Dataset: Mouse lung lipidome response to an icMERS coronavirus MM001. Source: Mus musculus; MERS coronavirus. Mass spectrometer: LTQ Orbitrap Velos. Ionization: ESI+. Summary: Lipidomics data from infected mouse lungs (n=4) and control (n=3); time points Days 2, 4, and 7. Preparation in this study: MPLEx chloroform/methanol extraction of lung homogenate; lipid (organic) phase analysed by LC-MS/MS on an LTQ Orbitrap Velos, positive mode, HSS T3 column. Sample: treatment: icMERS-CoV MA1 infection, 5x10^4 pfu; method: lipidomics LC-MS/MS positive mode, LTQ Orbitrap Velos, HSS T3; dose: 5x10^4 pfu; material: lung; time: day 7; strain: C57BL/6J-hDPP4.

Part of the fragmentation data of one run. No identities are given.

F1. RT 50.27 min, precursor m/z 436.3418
high (>30%)	391.3542
mid (10-30%)	436.3476 / 418.3911
low (<10%)	419.3877 / 390.7481

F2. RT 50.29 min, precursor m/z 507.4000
high (>30%)	489.5775 / 462.5381
mid (10-30%)	490.4738 / 447.3418 / 498.8463 / 461.5153 / 253.0961 / 449.4934
low (<10%)	471.5311 / 448.4345

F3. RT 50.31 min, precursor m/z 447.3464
high (>30%)	289.1079 / 141.0979 / 307.1998
mid (10-30%)	85.0987 / 99.0999
low (<10%)	431.1227 / 149.0092

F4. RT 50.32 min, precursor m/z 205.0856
high (>30%)	102.8805 / 205.0848 / 152.8920

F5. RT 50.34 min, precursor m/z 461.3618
high (>30%)	289.1531 / 303.1715 / 141.1132 / 155.1344 / 307.2140 / 99.0901 / 321.2830
mid (10-30%)	443.4103
low (<10%)	149.0942 / 444.3345

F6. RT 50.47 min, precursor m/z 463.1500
high (>30%)	446.0038 / 351.2761 / 350.2568
mid (10-30%)	363.3018
low (<10%)	364.3663 / 444.5368

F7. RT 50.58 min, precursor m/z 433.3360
high (>30%)	98.9842
mid (10-30%)	149.0233 / 210.9495 / 208.9527

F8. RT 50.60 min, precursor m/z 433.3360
high (>30%)	289.1203 / 275.0638 / 141.1183 / 127.0891 / 320.9436 / 415.3872 / 293.1778 / 322.9295
mid (10-30%)	416.3054 / 307.2779

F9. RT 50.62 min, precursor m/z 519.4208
high (>30%)	501.5576 / 502.4597
mid (10-30%)	459.4165 / 461.4263 / 510.7537 / 483.5783
low (<10%)	435.4778 / 313.3003 / 445.5154 / 373.4552

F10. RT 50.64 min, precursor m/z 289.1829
high (>30%)	272.2001 / 271.2612 / 229.2520 / 166.1332 / 106.0805 / 107.1225 / 247.2852 / 228.2661 / 171.1219
mid (10-30%)	248.1537

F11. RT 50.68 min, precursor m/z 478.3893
high (>30%)	433.4653 / 460.4416 / 461.4203
mid (10-30%)	391.4044 / 420.4190
low (<10%)	323.3414 / 419.3977 / 418.3866 / 141.1605 / 469.9824

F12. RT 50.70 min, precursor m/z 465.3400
high (>30%)	465.3373 / 352.2076 / 351.2029 / 353.2129
mid (10-30%)	252.0845 / 251.0810 / 350.1984
low (<10%)	253.0872 / 240.0846 / 239.0809

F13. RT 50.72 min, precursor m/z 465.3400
high (>30%)	352.3004 / 353.2982 / 447.4379 / 351.3234
mid (10-30%)	448.4179 / 354.2682 / 405.3437
low (<10%)	420.4490 / 399.4866 / 446.4453

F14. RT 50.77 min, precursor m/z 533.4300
high (>30%)	515.4884
mid (10-30%)	516.4364 / 525.1477 / 473.3284 / 497.5318 / 459.4772 / 476.2848 / 475.3141 / 488.9874
low (<10%)	269.3013

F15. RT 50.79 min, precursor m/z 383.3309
high (>30%)	365.4140 / 247.2712
mid (10-30%)	323.3434 / 366.4411 / 324.3028 / 325.3577 / 327.2739
low (<10%)	157.0765 / 130.9935 / 149.1833

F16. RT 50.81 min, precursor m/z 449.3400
high (>30%)	291.2368 / 290.2642 / 142.1539 / 289.2216 / 431.4914 / 143.1485 / 85.0784 / 99.1317
mid (10-30%)	432.4928 / 308.3041

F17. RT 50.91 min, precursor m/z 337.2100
high (>30%)	319.3618 / 277.2060
mid (10-30%)	295.2705 / 320.3556 / 237.2473 / 249.2568
low (<10%)	279.2126 / 263.2959 / 221.1267 / 291.3581

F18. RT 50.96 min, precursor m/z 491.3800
high (>30%)	473.4167 / 474.4473
mid (10-30%)	433.5056 / 431.1048 / 483.0237 / 455.4517
low (<10%)	415.4358 / 406.2202 / 447.4613 / 432.1213

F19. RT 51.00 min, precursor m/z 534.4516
high (>30%)	519.1564 / 503.1798
mid (10-30%)	517.6017 / 281.1195
low (<10%)	526.8931 / 475.3676 / 477.3592 / 527.6023 / 476.4259

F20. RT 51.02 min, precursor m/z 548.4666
high (>30%)	530.4924 / 531.5067
mid (10-30%)	540.0629 / 488.4115 / 489.4114 / 461.4322 / 513.5283 / 490.4398 / 512.5734 / 471.1727

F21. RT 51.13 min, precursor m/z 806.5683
high (>30%)	184.1349
mid (10-30%)	747.6859 / 719.5529
low (<10%)	788.7573 / 746.9713 / 789.5902 / 623.3898

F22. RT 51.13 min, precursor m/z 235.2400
high (>30%)	118.1227
low (<10%)	132.1382

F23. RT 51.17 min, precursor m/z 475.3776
high (>30%)	289.2035 / 457.4255 / 317.1323 / 303.1674 / 141.1426 / 419.1781 / 155.2009 / 99.1336 / 458.3836 / 169.1870

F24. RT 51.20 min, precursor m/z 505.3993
high (>30%)	487.5695 / 497.5125
mid (10-30%)	447.3657 / 283.0598 / 463.5199 / 445.2974 / 295.2715 / 431.2982 / 355.1069 / 281.0904

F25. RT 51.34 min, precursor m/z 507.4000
high (>30%)	489.4939 / 462.4317
mid (10-30%)	447.4765 / 449.2846 / 490.4778 / 461.5063
low (<10%)	448.3752 / 253.1754 / 271.2232 / 224.9630

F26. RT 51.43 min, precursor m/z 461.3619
high (>30%)	289.1551 / 303.1225 / 141.1098 / 155.1120 / 307.2266 / 321.2166
mid (10-30%)	85.0966 / 99.1167 / 443.4492
low (<10%)	149.0319

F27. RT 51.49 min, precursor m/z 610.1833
high (>30%)	355.0697
mid (10-30%)	221.0840 / 285.0096 / 299.0616 / 149.0448 / 281.0509 / 239.0946 / 400.9839
low (<10%)	415.0364 / 418.9949

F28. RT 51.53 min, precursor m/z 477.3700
high (>30%)	460.3703 / 459.3899
mid (10-30%)	419.3438 / 469.0242 / 417.2885 / 418.3700
low (<10%)	255.2195 / 403.2991 / 291.2300 / 461.5251

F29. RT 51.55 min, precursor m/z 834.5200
high (>30%)	649.6344 / 747.6014
mid (10-30%)	627.6749 / 208.0030 / 736.6973
low (<10%)	355.1644 / 357.2159 / 650.2545 / 667.7421 / 356.1351

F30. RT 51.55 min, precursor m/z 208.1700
high (>30%)	208.1692
low (<10%)	166.1238 / 190.1580 / 148.1122 / 166.1587 / 166.0855

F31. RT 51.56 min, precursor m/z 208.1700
high (>30%)	166.1268 / 191.1583 / 149.1524
mid (10-30%)	148.1858 / 138.1070 / 180.0308 / 167.1129
low (<10%)	170.2078 / 99.0490 / 168.0362

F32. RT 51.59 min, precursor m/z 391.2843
high (>30%)	279.1693 / 149.0099 / 113.1020
mid (10-30%)	261.0683 / 167.0117 / 71.1051
low (<10%)	373.3594

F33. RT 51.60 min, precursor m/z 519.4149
high (>30%)	501.5139 / 502.5703
mid (10-30%)	461.4767 / 459.4256 / 511.2508 / 445.3015 / 483.5080 / 477.7101
low (<10%)	491.5892 / 373.2943

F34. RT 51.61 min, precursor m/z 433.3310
high (>30%)	98.9843 / 149.0232
mid (10-30%)	210.9498 / 208.9526

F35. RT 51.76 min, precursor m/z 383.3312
high (>30%)	365.4347 / 247.2408 / 323.2426 / 366.4374
mid (10-30%)	322.3761 / 347.3795 / 325.3212
low (<10%)	327.3040 / 253.2788 / 324.3011

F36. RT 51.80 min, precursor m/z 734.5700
high (>30%)	184.0403
mid (10-30%)	185.0343
low (<10%)	716.7632 / 717.6428 / 186.0558

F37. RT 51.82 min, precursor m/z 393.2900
high (>30%)	281.1709 / 375.3810 / 280.2256 / 149.0062 / 150.0056 / 151.0973 / 113.0770
mid (10-30%)	114.1277 / 263.1517 / 376.3982

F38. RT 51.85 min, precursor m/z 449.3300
high (>30%)	291.2260 / 290.1623 / 289.0868 / 431.4152 / 309.2225
mid (10-30%)	143.1418 / 308.2010 / 413.5032
low (<10%)	433.2079 / 209.2410

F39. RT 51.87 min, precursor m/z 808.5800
high (>30%)	184.0594
mid (10-30%)	184.9989
low (<10%)	186.0640 / 790.6328 / 749.6241

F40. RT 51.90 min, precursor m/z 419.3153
high (>30%)	275.1040 / 127.0921
mid (10-30%)	293.1546 / 85.1092 / 148.9912 / 401.3349
low (<10%)	402.2674 / 261.1069 / 289.0240 / 383.3508

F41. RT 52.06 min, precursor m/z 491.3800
high (>30%)	473.4785
mid (10-30%)	474.4900 / 431.3523 / 482.9430 / 403.3378 / 433.3958
low (<10%)	435.3542 / 455.5359 / 483.5800 / 415.3786

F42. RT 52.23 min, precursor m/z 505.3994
high (>30%)	487.5711 / 469.4930 / 486.9304 / 488.4343 / 447.3779 / 497.0959
mid (10-30%)	431.4804 / 277.2913 / 271.1919 / 413.2788

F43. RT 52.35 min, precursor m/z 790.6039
high (>30%)	605.6609
mid (10-30%)	649.6427 / 732.6249
low (<10%)	772.7341 / 604.6984 / 184.0852 / 773.6752 / 603.7670 / 606.4457 / 692.5729

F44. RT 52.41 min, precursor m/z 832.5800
high (>30%)	355.1254
mid (10-30%)	281.0859 / 503.3320 / 356.1227 / 429.0173
low (<10%)	341.1324 / 577.3154 / 504.3778 / 267.0681 / 815.4308

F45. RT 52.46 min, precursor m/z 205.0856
high (>30%)	163.9684 / 150.8798 / 98.9072 / 167.0680 / 110.0993 / 169.9517

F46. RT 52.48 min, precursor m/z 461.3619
high (>30%)	289.1945 / 303.1692 / 141.0874 / 155.1243 / 99.1282 / 307.2275 / 321.3287
mid (10-30%)	148.9861 / 443.4493
low (<10%)	83.1190

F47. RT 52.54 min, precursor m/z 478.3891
high (>30%)	433.4070 / 460.5646 / 461.4159
mid (10-30%)	419.4133 / 391.4140 / 420.4108
low (<10%)	442.4490 / 402.7536 / 469.9343 / 432.3830

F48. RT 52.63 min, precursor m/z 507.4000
high (>30%)	489.5037 / 462.4478
mid (10-30%)	490.4449 / 447.4116 / 449.4689 / 253.1026 / 471.4800 / 224.9976
low (<10%)	477.1978 / 448.4046

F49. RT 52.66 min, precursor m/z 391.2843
high (>30%)	279.1620 / 149.0464 / 113.1249
mid (10-30%)	261.0089 / 167.0390

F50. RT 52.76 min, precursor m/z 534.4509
high (>30%)	516.4717 / 517.4402 / 489.5793
mid (10-30%)	447.3843 / 474.3561 / 448.4612 / 525.1459
low (<10%)	488.7358 / 526.1835 / 478.4067

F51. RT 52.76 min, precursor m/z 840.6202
high (>30%)	572.4720 / 146.9815 / 696.4639 / 755.5377 / 550.4891
mid (10-30%)	184.0731 / 571.4678
low (<10%)	227.1985 / 655.5546 / 695.4589

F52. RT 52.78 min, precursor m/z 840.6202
high (>30%)	755.6427 / 655.6780
mid (10-30%)	699.6626
low (<10%)	840.6211 / 654.6882 / 781.6582 / 756.5756 / 780.7064 / 822.9200

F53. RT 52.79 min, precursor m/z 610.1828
high (>30%)	285.0096 / 355.0697 / 221.0840 / 149.0448 / 299.0617 / 281.0512
mid (10-30%)	239.0946 / 400.9843 / 418.9949 / 344.9760

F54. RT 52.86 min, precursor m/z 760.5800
high (>30%)	184.0645
mid (10-30%)	185.0858
low (<10%)	186.1452 / 505.2325 / 742.8358 / 281.1380 / 283.0912 / 282.1471

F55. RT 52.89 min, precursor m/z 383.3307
high (>30%)	365.3244
mid (10-30%)	323.2550 / 366.3199 / 247.2517 / 322.3983 / 327.3094 / 253.3136 / 163.1170
low (<10%)	325.2684 / 257.2997

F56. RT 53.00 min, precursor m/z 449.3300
high (>30%)	291.1105 / 290.1509 / 141.1676 / 431.4861 / 308.3483 / 309.2289
mid (10-30%)	307.3705 / 389.3963 / 432.3361 / 440.6551

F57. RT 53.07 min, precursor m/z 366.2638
high (>30%)	348.2140 / 204.0845 / 284.2940 / 331.3304 / 106.9173 / 128.8504 / 186.0751 / 97.1007 / 140.9700 / 104.0066

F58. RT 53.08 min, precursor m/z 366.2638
high (>30%)	349.3776 / 348.3242
mid (10-30%)	306.2583 / 204.1256 / 279.1578
low (<10%)	307.2067 / 321.3479 / 308.3296 / 322.3135 / 320.2906

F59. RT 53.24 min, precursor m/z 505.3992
high (>30%)	487.5548
mid (10-30%)	488.4551 / 447.4381 / 283.1394
low (<10%)	239.2719 / 461.6947 / 209.2286 / 459.3791 / 249.2682 / 445.5134

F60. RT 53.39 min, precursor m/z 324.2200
high (>30%)	306.1703 / 264.1935 / 264.9881 / 306.2454 / 149.0237

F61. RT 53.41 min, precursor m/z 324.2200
high (>30%)	279.1834 / 306.3001
mid (10-30%)	307.1881 / 264.3212
low (<10%)	288.2345 / 282.2910 / 305.1692 / 198.1470 / 265.2491 / 224.2781

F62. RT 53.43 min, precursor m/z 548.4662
high (>30%)	531.4856 / 530.5698
mid (10-30%)	490.4122 / 461.4697 / 489.4392 / 488.5768 / 493.3986 / 543.3470 / 532.4838
low (<10%)	513.5536

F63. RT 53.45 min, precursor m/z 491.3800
high (>30%)	473.4496 / 431.3040
mid (10-30%)	474.4569 / 483.1749 / 433.4538
low (<10%)	379.2924 / 434.5045 / 432.6620 / 435.3364 / 295.1909

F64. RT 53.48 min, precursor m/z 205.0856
high (>30%)	163.9691 / 205.0831 / 101.9391

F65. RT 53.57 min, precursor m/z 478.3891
high (>30%)	167.9933 / 419.2559 / 184.0727 / 95.0853
mid (10-30%)	460.4123 / 202.2517 / 223.7903 / 264.1345

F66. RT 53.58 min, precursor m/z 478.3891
high (>30%)	433.3771 / 460.4100 / 461.3682
mid (10-30%)	419.3716 / 391.3880 / 420.4022
low (<10%)	443.3179 / 412.4781 / 423.1249 / 434.3467

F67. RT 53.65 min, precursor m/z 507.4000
high (>30%)	489.4358 / 462.4184 / 490.5147
mid (10-30%)	447.4239 / 471.5098 / 461.7932 / 252.9927 / 449.3989
low (<10%)	448.4337 / 271.2549

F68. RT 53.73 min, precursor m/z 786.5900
high (>30%)	184.0948
mid (10-30%)	185.1247 / 186.1086
low (<10%)	743.6047 / 579.6664 / 699.6254 / 645.7119 / 601.5820 / 208.0959 / 768.9341

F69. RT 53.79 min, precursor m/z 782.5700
high (>30%)	184.0081
mid (10-30%)	722.5851 / 723.5411

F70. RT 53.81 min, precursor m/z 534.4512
high (>30%)	517.4923 / 516.5034
mid (10-30%)	489.5737 / 447.3334 / 476.4677
low (<10%)	475.4309 / 474.4945 / 472.5028 / 461.4366 / 443.5319

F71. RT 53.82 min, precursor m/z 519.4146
high (>30%)	501.5046
mid (10-30%)	502.4532 / 461.4468
low (<10%)	459.5165 / 510.8918 / 483.4848 / 491.4507 / 431.6591 / 477.0254 / 387.1626

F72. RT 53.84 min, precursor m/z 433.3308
high (>30%)	98.9842
mid (10-30%)	149.0231 / 210.9496 / 208.9527
low (<10%)	212.9464

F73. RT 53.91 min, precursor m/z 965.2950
high (>30%)	947.9215 / 781.8146 / 880.7426 / 780.7173 / 806.7457 / 946.9647
mid (10-30%)	906.9116 / 708.8092 / 948.9845 / 811.0929

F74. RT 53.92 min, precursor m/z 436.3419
high (>30%)	98.9842
mid (10-30%)	113.0598 / 109.1010 / 381.1188
low (<10%)	324.2336 / 123.0806 / 204.1376 / 320.7852 / 179.9079 / 316.0856

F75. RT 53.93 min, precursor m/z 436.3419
high (>30%)	391.3239
mid (10-30%)	418.4851
low (<10%)	419.4540 / 325.0070 / 378.3912

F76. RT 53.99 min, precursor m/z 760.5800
high (>30%)	184.0449
mid (10-30%)	185.0197
low (<10%)	186.0067 / 742.7845 / 505.2277

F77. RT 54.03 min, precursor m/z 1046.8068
high (>30%)	309.3153 / 307.2903
low (<10%)	1029.9944 / 1028.8691 / 353.4042 / 441.4896 / 335.4037

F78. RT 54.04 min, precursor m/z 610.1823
high (>30%)	355.0698 / 285.0096 / 221.0840
mid (10-30%)	299.0617 / 149.0448 / 281.0512 / 239.0947 / 400.9843
low (<10%)	415.0364 / 418.9949

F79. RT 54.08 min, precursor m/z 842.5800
high (>30%)	657.7028
mid (10-30%)	656.7290 / 655.7278
low (<10%)	783.6708 / 824.7183

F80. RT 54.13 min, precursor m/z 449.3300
high (>30%)	291.3649 / 290.2740 / 431.5299 / 141.1786 / 309.3388
mid (10-30%)	308.3535 / 389.3172 / 432.5048
low (<10%)	150.1781 / 307.3292

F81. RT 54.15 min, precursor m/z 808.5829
high (>30%)	184.0630
mid (10-30%)	749.7588
low (<10%)	721.6807 / 184.9152 / 748.6919

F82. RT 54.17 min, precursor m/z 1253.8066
high (>30%)	1236.4867 / 1182.0822 / 1166.9227 / 743.7004 / 1210.2747 / 367.2620 / 785.5718 / 1106.2449 / 1138.1603 / 833.8945

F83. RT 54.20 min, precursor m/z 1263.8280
high (>30%)	972.8655 / 956.9102 / 971.9172 / 1246.1074
mid (10-30%)	970.8929 / 1176.8350 / 923.6320 / 969.0222 / 632.8345 / 1118.7051

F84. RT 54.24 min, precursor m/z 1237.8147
high (>30%)	930.9128 / 929.9155 / 1220.2512
mid (10-30%)	929.1604 / 768.8990 / 606.6934 / 605.7148 / 586.7505 / 767.7892
low (<10%)	588.7158

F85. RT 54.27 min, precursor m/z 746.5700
high (>30%)	184.0833
low (<10%)	728.7690 / 729.7557 / 605.6228 / 622.7632

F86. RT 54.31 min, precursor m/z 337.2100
high (>30%)	319.3232 / 277.2804
mid (10-30%)	295.2955 / 320.2641 / 301.3464
low (<10%)	291.3291 / 191.2433 / 263.3169 / 153.1740 / 278.2087

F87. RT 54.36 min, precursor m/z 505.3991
high (>30%)	487.5372
mid (10-30%)	418.9041 / 423.3355
low (<10%)	446.1411 / 488.6743 / 375.3524 / 407.6951 / 462.2291 / 165.1502 / 378.3302

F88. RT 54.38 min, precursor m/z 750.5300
high (>30%)	365.3505 / 364.3608 / 366.3310 / 732.6687 / 386.3619
mid (10-30%)	387.3529 / 385.3616
low (<10%)	609.6476 / 388.3827

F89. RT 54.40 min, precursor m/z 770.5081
high (>30%)	727.6232
mid (10-30%)	629.6365 / 647.6273
low (<10%)	386.3053 / 505.3391

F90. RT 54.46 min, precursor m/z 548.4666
high (>30%)	306.1415 / 305.1380
mid (10-30%)	193.0127
low (<10%)	195.1218 / 133.0858 / 194.0149 / 531.4146 / 382.3994 / 490.4563 / 270.2453

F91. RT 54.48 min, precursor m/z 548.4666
high (>30%)	306.1432 / 305.1615 / 436.3358 / 531.5325 / 530.4995 / 435.3452
mid (10-30%)	324.2432 / 323.2329 / 490.4883 / 363.4120

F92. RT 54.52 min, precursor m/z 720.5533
high (>30%)	184.0938
mid (10-30%)	605.6721 / 597.6530
low (<10%)	703.7059 / 702.8093 / 185.0268 / 701.9747

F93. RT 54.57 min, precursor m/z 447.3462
high (>30%)	289.0996 / 141.1133
mid (10-30%)	307.1589 / 85.1113 / 99.0886
low (<10%)	149.0433

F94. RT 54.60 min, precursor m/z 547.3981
high (>30%)	305.2078 / 435.3283
mid (10-30%)	323.2163

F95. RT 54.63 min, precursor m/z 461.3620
high (>30%)	289.1035 / 303.1219 / 155.0789 / 307.2999 / 99.0815 / 85.1036
mid (10-30%)	321.3151 / 443.3774
low (<10%)	148.9767 / 444.3361

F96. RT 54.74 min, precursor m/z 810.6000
high (>30%)	184.0054
low (<10%)	793.6434 / 751.4548 / 687.5122 / 184.9437 / 792.7900

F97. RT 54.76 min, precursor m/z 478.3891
high (>30%)	460.4389 / 461.3932
mid (10-30%)	418.4670 / 391.3506 / 420.3857 / 432.8157 / 419.4019 / 462.0704
low (<10%)	386.4724 / 381.2072

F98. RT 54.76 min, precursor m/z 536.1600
high (>30%)	299.0621 / 281.0515 / 149.0450 / 415.0373
mid (10-30%)	344.9767 / 359.0289 / 167.0556 / 221.0844 / 223.0637 / 341.0184

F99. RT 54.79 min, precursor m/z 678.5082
high (>30%)	661.6732 / 643.5716
mid (10-30%)	660.6586 / 357.3724 / 620.5977
low (<10%)	618.6142 / 622.4776 / 593.6970 / 670.3438 / 642.6416

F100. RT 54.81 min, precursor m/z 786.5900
high (>30%)	184.0685
mid (10-30%)	743.6140 / 185.0543 / 768.8009
low (<10%)	186.0687 / 645.6222 / 624.7682 / 769.8430 / 601.7644 / 728.8805
